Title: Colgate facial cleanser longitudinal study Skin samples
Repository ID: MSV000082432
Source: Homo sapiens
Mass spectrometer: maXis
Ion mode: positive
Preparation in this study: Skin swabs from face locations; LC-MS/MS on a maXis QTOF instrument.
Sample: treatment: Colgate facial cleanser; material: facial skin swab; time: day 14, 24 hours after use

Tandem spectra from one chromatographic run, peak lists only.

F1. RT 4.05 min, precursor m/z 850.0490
peak 209.0944 I=48
peak 319.9303 I=64
peak 357.9494 I=49
peak 359.9510 I=52
peak 400.1759 I=61
peak 655.9711 I=116
peak 675.9791 I=72
peak 808.0003 I=1000
peak 809.0104 I=108
peak 850.0557 I=378

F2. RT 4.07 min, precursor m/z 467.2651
peak 121.0344 I=147
peak 211.1394 I=147
peak 251.1166 I=166
peak 293.1333 I=361
peak 293.2151 I=151
peak 311.2288 I=156
peak 339.2339 I=141
peak 449.2613 I=220
peak 465.2531 I=428
peak 467.2623 I=1000

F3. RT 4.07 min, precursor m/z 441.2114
peak 151.1119 I=406
peak 157.1026 I=371
peak 167.1097 I=365
peak 176.0689 I=382
peak 357.2411 I=394
peak 403.2372 I=365
peak 405.2360 I=423
peak 414.2520 I=388
peak 421.2660 I=453
peak 439.2534 I=1000

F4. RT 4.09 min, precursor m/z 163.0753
peak 105.0315 I=115
peak 131.0486 I=116
peak 163.0769 I=1000

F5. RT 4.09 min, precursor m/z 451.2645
peak 123.0787 I=108
peak 251.1296 I=74
peak 292.1548 I=94
peak 293.1408 I=81
peak 309.1683 I=97
peak 335.1802 I=103
peak 393.2405 I=85
peak 414.2260 I=93
peak 449.2542 I=250
peak 451.2635 I=1000

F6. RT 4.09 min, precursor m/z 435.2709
peak 121.1048 I=95
peak 138.0979 I=81
peak 245.1375 I=125
peak 335.2121 I=123
peak 379.2033 I=89
peak 401.2165 I=204
peak 416.2424 I=79
peak 417.2563 I=79
peak 433.2565 I=176
peak 435.2726 I=1000

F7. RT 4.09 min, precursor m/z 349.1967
peak 95.0845 I=129
peak 102.0891 I=76
peak 149.0530 I=79
peak 159.0717 I=72
peak 192.1130 I=72
peak 209.1158 I=90
peak 275.1897 I=79
peak 293.1688 I=84
peak 333.2134 I=276
peak 349.2014 I=1000

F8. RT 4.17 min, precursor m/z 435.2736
peak 141.1289 I=51
peak 179.0665 I=72
peak 207.1463 I=63
peak 239.1624 I=61
peak 277.1312 I=76
peak 357.2211 I=53
peak 376.2245 I=65
peak 433.2020 I=71
peak 433.2591 I=123
peak 435.2695 I=1000

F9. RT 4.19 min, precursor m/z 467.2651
peak 121.0420 I=285
peak 181.0927 I=262
peak 190.0872 I=278
peak 249.1472 I=253
peak 325.1685 I=259
peak 447.2476 I=415
peak 449.2719 I=1000
peak 465.1991 I=253
peak 465.2435 I=670
peak 465.2755 I=570

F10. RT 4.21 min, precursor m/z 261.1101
peak 114.8902 I=53
peak 163.1119 I=211
peak 200.2108 I=129
peak 209.1581 I=105
peak 239.0619 I=211
peak 241.0767 I=161
peak 243.2259 I=143
peak 245.2240 I=205
peak 261.1141 I=1000

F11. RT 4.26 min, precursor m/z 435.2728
peak 181.0499 I=217
peak 189.1113 I=458
peak 225.0806 I=211
peak 227.1293 I=1000
peak 245.1359 I=896
peak 246.1418 I=248
peak 397.2184 I=216
peak 415.2329 I=367
peak 416.2267 I=345
peak 435.2686 I=618

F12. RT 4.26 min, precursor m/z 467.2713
peak 168.0795 I=108
peak 221.1638 I=123
peak 225.1224 I=123
peak 249.1116 I=111
peak 283.1491 I=122
peak 420.2604 I=122
peak 449.2614 I=95
peak 465.2411 I=200
peak 465.2799 I=151
peak 467.2676 I=1000

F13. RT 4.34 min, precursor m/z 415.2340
peak 84.0847 I=139
peak 181.0521 I=260
peak 188.1454 I=141
peak 189.1094 I=200
peak 191.0713 I=196
peak 203.0618 I=145
peak 207.1423 I=149
peak 227.1317 I=622
peak 233.0795 I=131
peak 415.2325 I=1000

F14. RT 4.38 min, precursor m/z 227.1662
peak 93.0720 I=372
peak 97.0964 I=487
peak 125.0998 I=1000
peak 136.1214 I=372
peak 167.1449 I=392
peak 191.1438 I=446
peak 191.1689 I=345
peak 209.1498 I=351
peak 211.1444 I=372
peak 227.1639 I=446

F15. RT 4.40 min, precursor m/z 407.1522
peak 91.0532 I=444
peak 123.0431 I=451
peak 181.1237 I=403
peak 190.0908 I=403
peak 198.1381 I=521
peak 274.0763 I=535
peak 295.1306 I=444
peak 369.0753 I=514
peak 387.2319 I=465
peak 405.2192 I=1000

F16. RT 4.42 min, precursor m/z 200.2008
peak 76.0706 I=38
peak 87.0428 I=125
peak 97.0649 I=123
peak 121.0844 I=146
peak 157.0679 I=131
peak 181.1478 I=125
peak 200.2026 I=1000

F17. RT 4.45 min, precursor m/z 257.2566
peak 86.1040 I=172
peak 97.0682 I=289
peak 101.0631 I=170
peak 183.1354 I=121
peak 195.1842 I=123
peak 197.1090 I=123
peak 212.1994 I=289
peak 213.1985 I=161
peak 241.2242 I=188
peak 257.2552 I=1000

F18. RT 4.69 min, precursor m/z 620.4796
peak 118.0919 I=59
peak 240.2344 I=891
peak 241.2322 I=79
peak 262.2209 I=57
peak 307.2800 I=71
peak 343.2979 I=1000
peak 344.3007 I=129
peak 365.2816 I=516
peak 366.2848 I=177
peak 367.2900 I=75

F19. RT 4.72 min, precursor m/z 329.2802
peak 146.1438 I=51
peak 183.1721 I=244
peak 195.1716 I=113
peak 240.2339 I=1000
peak 265.2144 I=145
peak 275.2028 I=164
peak 283.2496 I=156
peak 313.2009 I=198
peak 329.2828 I=796

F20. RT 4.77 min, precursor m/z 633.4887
peak 240.2302 I=1000
peak 241.2368 I=181
peak 242.2298 I=42
peak 262.1489 I=33
peak 343.2972 I=724
peak 344.2995 I=148
peak 383.2597 I=39
peak 401.2098 I=32
peak 419.2514 I=33
peak 630.3689 I=39

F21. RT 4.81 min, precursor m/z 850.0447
peak 227.9251 I=44
peak 240.2289 I=53
peak 431.9538 I=37
peak 451.9561 I=48
peak 543.9599 I=54
peak 563.9734 I=54
peak 675.9810 I=156
peak 808.0008 I=1000
peak 809.0009 I=200
peak 850.0494 I=203

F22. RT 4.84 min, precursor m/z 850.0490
peak 299.1665 I=275
peak 299.9364 I=40
peak 359.9432 I=29
peak 543.9598 I=34
peak 563.9725 I=57
peak 655.9781 I=31
peak 675.9845 I=139
peak 808.0033 I=1000
peak 809.0040 I=253
peak 850.0483 I=450

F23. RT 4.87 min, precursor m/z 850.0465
peak 299.1657 I=637
peak 300.1709 I=75
peak 543.9549 I=52
peak 563.9711 I=47
peak 655.9772 I=41
peak 675.9817 I=98
peak 808.0042 I=1000
peak 809.0126 I=192
peak 810.0006 I=44
peak 850.0490 I=361

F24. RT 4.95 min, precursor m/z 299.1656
peak 95.0867 I=160
peak 108.0866 I=129
peak 109.1017 I=320
peak 123.0753 I=151
peak 239.2366 I=141
peak 257.2540 I=248
peak 261.2147 I=126
peak 279.1853 I=126
peak 282.1841 I=124
peak 299.1649 I=1000

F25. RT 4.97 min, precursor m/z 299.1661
peak 107.0484 I=1000
peak 159.1161 I=602
peak 179.1439 I=763
peak 193.1223 I=591
peak 239.2339 I=667
peak 241.1431 I=656
peak 257.2465 I=494
peak 282.1370 I=387
peak 297.1669 I=871
peak 297.2044 I=430

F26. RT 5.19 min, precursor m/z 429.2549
peak 89.0530 I=71
peak 133.0882 I=116
peak 139.1116 I=76
peak 171.1229 I=75
peak 195.1241 I=694
peak 270.2198 I=74
peak 275.0748 I=107
peak 349.2943 I=1000
peak 350.2982 I=255
peak 415.2051 I=67

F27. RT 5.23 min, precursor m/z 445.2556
peak 89.0580 I=56
peak 151.0930 I=173
peak 195.1234 I=67
peak 305.2655 I=1000
peak 306.2720 I=326
peak 340.3185 I=35
peak 349.2882 I=65
peak 379.1783 I=65
peak 397.1832 I=36
peak 399.2037 I=32

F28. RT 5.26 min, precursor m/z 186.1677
peak 114.0933 I=208
peak 128.1067 I=1000
peak 142.1236 I=301
peak 143.1261 I=196
peak 156.1361 I=157
peak 168.1384 I=542
peak 171.1551 I=136
peak 182.1500 I=265
peak 184.1756 I=138
peak 186.1676 I=430

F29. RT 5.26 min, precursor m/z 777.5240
peak 268.2630 I=1000
peak 269.2656 I=239
peak 371.3257 I=859
peak 372.3307 I=187
peak 393.3081 I=172
peak 777.5226 I=27

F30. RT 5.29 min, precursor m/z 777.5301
peak 268.2625 I=1000
peak 269.2662 I=210
peak 371.3252 I=864
peak 372.3271 I=202
peak 373.3310 I=50
peak 393.3045 I=107
peak 394.3070 I=23
peak 777.5241 I=38

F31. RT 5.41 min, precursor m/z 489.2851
peak 133.0839 I=170
peak 177.1104 I=82
peak 195.1219 I=69
peak 239.1502 I=122
peak 349.2944 I=858
peak 350.2976 I=229
peak 393.3206 I=954
peak 394.3239 I=225
peak 410.3458 I=1000
peak 411.3503 I=183

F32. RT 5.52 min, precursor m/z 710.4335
peak 133.0854 I=50
peak 177.1131 I=94
peak 287.2583 I=64
peak 569.4306 I=84
peak 613.4476 I=186
peak 614.4536 I=51
peak 630.4748 I=1000
peak 631.4789 I=286
peak 632.4780 I=84
peak 635.4311 I=119

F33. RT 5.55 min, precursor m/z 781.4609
peak 133.0845 I=91
peak 177.1123 I=80
peak 199.2050 I=58
peak 243.2320 I=104
peak 287.2482 I=99
peak 547.3272 I=116
peak 693.9980 I=109
peak 701.5007 I=1000
peak 702.5080 I=375
peak 703.5107 I=97

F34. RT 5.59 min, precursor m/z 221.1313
peak 88.1051 I=59
peak 91.0536 I=212
peak 121.1048 I=167
peak 204.0690 I=134
peak 221.1299 I=1000

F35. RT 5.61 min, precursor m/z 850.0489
peak 299.9300 I=38
peak 319.9377 I=40
peak 563.9701 I=50
peak 655.9660 I=42
peak 675.9818 I=98
peak 767.5085 I=82
peak 768.5177 I=53
peak 808.0012 I=1000
peak 809.0033 I=178
peak 850.0480 I=415

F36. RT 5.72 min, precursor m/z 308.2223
peak 117.0721 I=80
peak 164.1067 I=88
peak 171.1053 I=80
peak 192.1427 I=278
peak 195.1154 I=99
peak 262.2129 I=105
peak 289.1949 I=79
peak 290.2100 I=189
peak 291.2184 I=280
peak 308.2255 I=1000

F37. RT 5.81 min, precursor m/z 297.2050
peak 97.1002 I=58
peak 157.1585 I=59
peak 166.0874 I=62
peak 175.1019 I=78
peak 251.1658 I=55
peak 251.2184 I=66
peak 251.2397 I=53
peak 254.2468 I=50
peak 277.1732 I=52
peak 297.2058 I=1000

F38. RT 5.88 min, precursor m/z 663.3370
peak 281.2432 I=52
peak 311.2526 I=26
peak 543.3853 I=81
peak 544.3826 I=26
peak 563.3297 I=27
peak 583.4474 I=203
peak 584.4471 I=64
peak 585.4445 I=24
peak 661.4214 I=34
peak 663.3363 I=1000

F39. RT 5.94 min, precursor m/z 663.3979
peak 133.0840 I=131
peak 177.1082 I=112
peak 206.1290 I=77
peak 257.2481 I=125
peak 281.2455 I=143
peak 327.1935 I=133
peak 415.2510 I=109
peak 583.4366 I=1000
peak 584.4387 I=436
peak 589.3479 I=125

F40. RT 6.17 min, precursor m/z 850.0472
peak 236.9606 I=36
peak 319.9292 I=47
peak 359.9475 I=36
peak 523.9592 I=37
peak 543.9675 I=54
peak 675.9867 I=76
peak 808.0009 I=1000
peak 809.0027 I=235
peak 810.0168 I=33
peak 850.0454 I=350

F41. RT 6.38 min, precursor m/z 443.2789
peak 107.0699 I=481
peak 151.0970 I=231
peak 187.0272 I=399
peak 231.0581 I=101
peak 303.2892 I=1000
peak 304.2909 I=192
peak 347.3146 I=153
peak 364.3474 I=107
peak 383.2485 I=524
peak 384.2460 I=123

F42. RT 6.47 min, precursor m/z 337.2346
peak 123.1141 I=41
peak 163.1492 I=49
peak 193.1218 I=70
peak 221.1183 I=36
peak 275.2018 I=37
peak 292.1878 I=38
peak 296.2437 I=38
peak 317.2805 I=42
peak 335.2514 I=45
peak 337.2330 I=1000

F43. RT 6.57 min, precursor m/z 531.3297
peak 133.0852 I=48
peak 195.1229 I=128
peak 239.1504 I=88
peak 391.3411 I=1000
peak 392.3456 I=243
peak 393.3473 I=46
peak 435.3707 I=97
peak 452.3935 I=111
peak 453.3953 I=35
peak 471.3005 I=46

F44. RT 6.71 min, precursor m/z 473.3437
peak 133.0870 I=33
peak 177.1141 I=46
peak 195.1226 I=172
peak 196.1257 I=29
peak 197.2290 I=31
peak 285.2845 I=26
peak 391.3420 I=1000
peak 392.3444 I=213
peak 393.3479 I=67
peak 473.3441 I=994

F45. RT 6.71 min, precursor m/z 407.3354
peak 89.0604 I=189
peak 133.0883 I=578
peak 151.0954 I=113
peak 177.1138 I=331
peak 213.2223 I=67
peak 221.1404 I=96
peak 239.1508 I=1000
peak 257.2493 I=169
peak 301.2738 I=89
peak 407.3399 I=808

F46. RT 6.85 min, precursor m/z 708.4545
peak 133.0859 I=125
peak 177.1127 I=121
peak 567.4470 I=113
peak 568.4512 I=55
peak 611.4771 I=238
peak 612.4796 I=95
peak 628.4995 I=1000
peak 629.5016 I=316
peak 630.5046 I=79
peak 633.4550 I=192

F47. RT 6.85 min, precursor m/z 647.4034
peak 89.0589 I=47
peak 133.0864 I=152
peak 177.1124 I=53
peak 221.1412 I=49
peak 329.2996 I=59
peak 371.2266 I=77
peak 372.2403 I=53
peak 567.4456 I=1000
peak 568.4492 I=382
peak 569.4515 I=69

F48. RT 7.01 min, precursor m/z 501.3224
peak 133.0855 I=46
peak 151.0969 I=194
peak 195.1221 I=122
peak 231.0542 I=33
peak 361.3305 I=1000
peak 362.3339 I=221
peak 363.3376 I=30
peak 405.3570 I=180
peak 406.3612 I=25
peak 422.3807 I=70

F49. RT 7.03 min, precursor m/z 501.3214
peak 89.0599 I=22
peak 133.0843 I=38
peak 151.0945 I=155
peak 195.1221 I=103
peak 231.0499 I=22
peak 361.3301 I=1000
peak 362.3331 I=200
peak 363.3405 I=38
peak 405.3568 I=138
peak 422.3846 I=30

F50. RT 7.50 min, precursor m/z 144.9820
peak 103.9549 I=119
peak 121.9657 I=1000
peak 122.9660 I=75
peak 123.9676 I=44
peak 131.9618 I=47
peak 144.9801 I=874

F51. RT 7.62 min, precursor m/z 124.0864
peak 105.9511 I=89
peak 124.0882 I=1000

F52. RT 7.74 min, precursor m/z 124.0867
peak 107.0824 I=46
peak 124.0859 I=1000

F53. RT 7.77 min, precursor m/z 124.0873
peak 107.0891 I=36
peak 124.0868 I=1000

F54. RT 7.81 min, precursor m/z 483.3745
peak 109.0994 I=38
peak 171.1052 I=32
peak 189.1153 I=39
peak 227.1249 I=22
peak 406.3588 I=17
peak 439.1215 I=17
peak 441.1333 I=39
peak 443.1286 I=28
peak 481.3637 I=259
peak 483.3766 I=1000

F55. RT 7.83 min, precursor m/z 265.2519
peak 95.0853 I=214
peak 113.1375 I=89
peak 121.0971 I=129
peak 123.1182 I=99
peak 161.0992 I=99
peak 161.1282 I=84
peak 163.1500 I=103
peak 246.1952 I=112
peak 247.2499 I=129
peak 265.2558 I=1000

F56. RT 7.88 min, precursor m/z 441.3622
peak 95.0477 I=545
peak 95.0837 I=855
peak 109.1003 I=662
peak 159.1089 I=490
peak 219.1764 I=490
peak 221.1525 I=517
peak 227.1835 I=572
peak 423.3553 I=1000
peak 439.3456 I=931
peak 439.3765 I=545

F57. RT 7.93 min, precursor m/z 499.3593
peak 381.2812 I=337
peak 382.2803 I=156
peak 419.3741 I=266
peak 420.3839 I=54
peak 424.2856 I=52
peak 439.3251 I=197
peak 480.4424 I=70
peak 481.3949 I=69
peak 497.3608 I=618
peak 499.3625 I=1000

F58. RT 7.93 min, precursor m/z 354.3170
peak 88.0871 I=186
peak 109.1040 I=188
peak 131.0895 I=176
peak 177.0455 I=174
peak 307.2710 I=237
peak 312.3198 I=179
peak 317.3152 I=174
peak 331.3011 I=276
peak 352.2923 I=167
peak 354.3187 I=1000

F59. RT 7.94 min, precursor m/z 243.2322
peak 97.0645 I=116
peak 123.1131 I=79
peak 183.1231 I=46
peak 195.1706 I=92
peak 196.0343 I=86
peak 207.1976 I=76
peak 215.1956 I=243
peak 233.2893 I=29
peak 235.1877 I=44
peak 243.2346 I=1000

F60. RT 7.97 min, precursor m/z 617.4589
peak 125.1308 I=22
peak 209.1197 I=23
peak 312.2723 I=24
peak 317.1710 I=47
peak 318.1854 I=28
peak 319.1850 I=40
peak 493.3604 I=25
peak 615.4200 I=72
peak 615.5786 I=23
peak 617.4590 I=1000
